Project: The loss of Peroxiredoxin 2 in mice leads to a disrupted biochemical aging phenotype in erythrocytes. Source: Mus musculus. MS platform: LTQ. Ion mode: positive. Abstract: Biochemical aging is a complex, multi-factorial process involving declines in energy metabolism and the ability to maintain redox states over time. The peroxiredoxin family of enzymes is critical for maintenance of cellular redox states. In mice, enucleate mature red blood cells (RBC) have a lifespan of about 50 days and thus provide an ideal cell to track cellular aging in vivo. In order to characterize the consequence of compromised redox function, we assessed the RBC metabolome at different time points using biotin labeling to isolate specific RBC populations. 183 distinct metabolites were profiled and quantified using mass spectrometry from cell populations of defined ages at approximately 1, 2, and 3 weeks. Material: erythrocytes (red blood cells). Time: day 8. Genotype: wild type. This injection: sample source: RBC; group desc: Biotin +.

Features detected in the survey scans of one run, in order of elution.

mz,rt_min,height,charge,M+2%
644.5,5.54,3.6e4,-,-
616.4,5.54,3.6e4,-,-
461.1,5.54,3.2e4,-,-
831.5,5.54,2.9e4,-,-
862.4,5.54,2.8e4,-,-
574.3,5.54,2.4e4,-,-
874.7,5.54,2.2e4,-,-
714.2,5.54,1.9e4,-,-
153.1,5.54,1.8e4,-,-
193.2,5.54,1.7e4,-,-
664.4,5.55,7.3e4,-,-
685.5,5.55,6.8e4,1,-
471.4,5.55,5.9e4,-,-
902.3,5.55,5.9e4,1,-
860.6,5.55,5.6e4,1,-
793.5,5.55,5.6e4,-,-
798.6,5.55,5.2e4,1,-
334.3,5.55,4.9e4,-,-
792.5,5.55,4.9e4,-,-
784.4,5.55,4.7e4,-,-
853.4,5.55,4.2e4,-,-
681.4,5.55,4.1e4,-,-
160.4,5.55,4.1e4,-,-
600.5,5.55,4.0e4,-,-
849.9,5.55,3.6e4,-,-
641.7,5.55,3.4e4,-,-
778.3,5.55,3.3e4,-,-
312.4,5.55,3.1e4,-,-
561.5,5.55,3.0e4,-,-
780.5,5.55,3.0e4,-,-
880.6,5.55,2.9e4,-,-
249.2,5.55,2.8e4,-,-
557.5,5.55,2.6e4,-,-
789.6,5.55,2.3e4,-,-
594.2,5.55,2.2e4,-,-
873.5,5.55,2.0e4,-,-
892.0,5.55,2.0e4,-,-
728.6,5.55,1.6e4,-,-
407.5,5.55,8.2e4,-,-
804.6,5.55,7.8e4,-,-
808.8,5.55,7.7e4,-,-
842.5,5.55,6.7e4,1,-
473.4,5.55,6.7e4,-,-
820.5,5.55,6.6e4,1,-
819.5,5.55,6.6e4,-,-
822.6,5.55,6.4e4,-,-
790.2,5.55,5.5e4,-,-
818.5,5.55,5.4e4,-,-
343.3,5.55,5.0e4,-,-
797.7,5.55,5.0e4,-,-
802.5,5.55,4.6e4,-,-
854.5,5.55,4.0e4,1,-
406.3,5.55,3.8e4,-,-
622.4,5.55,3.7e4,-,-
742.6,5.55,3.5e4,-,-
888.3,5.55,3.4e4,-,-
488.1,5.55,3.4e4,-,-
462.3,5.55,3.3e4,-,-
586.3,5.55,2.9e4,-,-
749.8,5.55,2.8e4,-,-
925.9,5.55,2.3e4,-,-
579.1,5.55,2.3e4,-,-
291.3,5.55,2.2e4,-,-
573.2,5.55,1.9e4,-,-
763.4,5.55,1.7e4,-,-
385.3,5.56,8.6e4,-,-
409.2,5.56,7.1e4,-,-
809.8,5.56,6.9e4,-,-
424.3,5.56,6.4e4,-,-
468.1,5.56,6.1e4,-,-
393.2,5.56,5.3e4,-,-
306.4,5.56,3.6e4,-,-
451.2,5.56,3.5e4,-,-
371.3,5.56,3.5e4,-,-
790.5,5.56,3.4e4,-,-
779.7,5.56,3.3e4,-,-
743.5,5.56,2.9e4,-,-
568.3,5.56,2.9e4,-,-
581.2,5.56,2.8e4,-,-
158.2,5.56,2.6e4,-,-
348.2,5.56,2.4e4,-,-
438.2,5.56,2.4e4,-,-
729.5,5.56,2.3e4,-,-
757.5,5.56,2.2e4,-,-
673.5,5.56,2.1e4,-,-
237.2,5.56,2.0e4,-,-
893.5,5.56,1.9e4,-,-
606.3,5.56,1.9e4,-,-
599.8,5.56,1.8e4,-,-
684.5,5.56,1.7e4,-,-
341.2,5.56,8.3e4,-,-
292.2,5.56,8.1e4,-,-
380.2,5.56,7.7e4,-,-
297.3,5.56,6.9e4,-,-
722.1,5.56,5.7e4,-,-
801.5,5.56,4.0e4,-,-
491.4,5.56,3.9e4,-,-
339.2,5.56,3.2e4,-,-
298.2,5.56,3.0e4,-,-
667.0,5.56,2.8e4,-,-
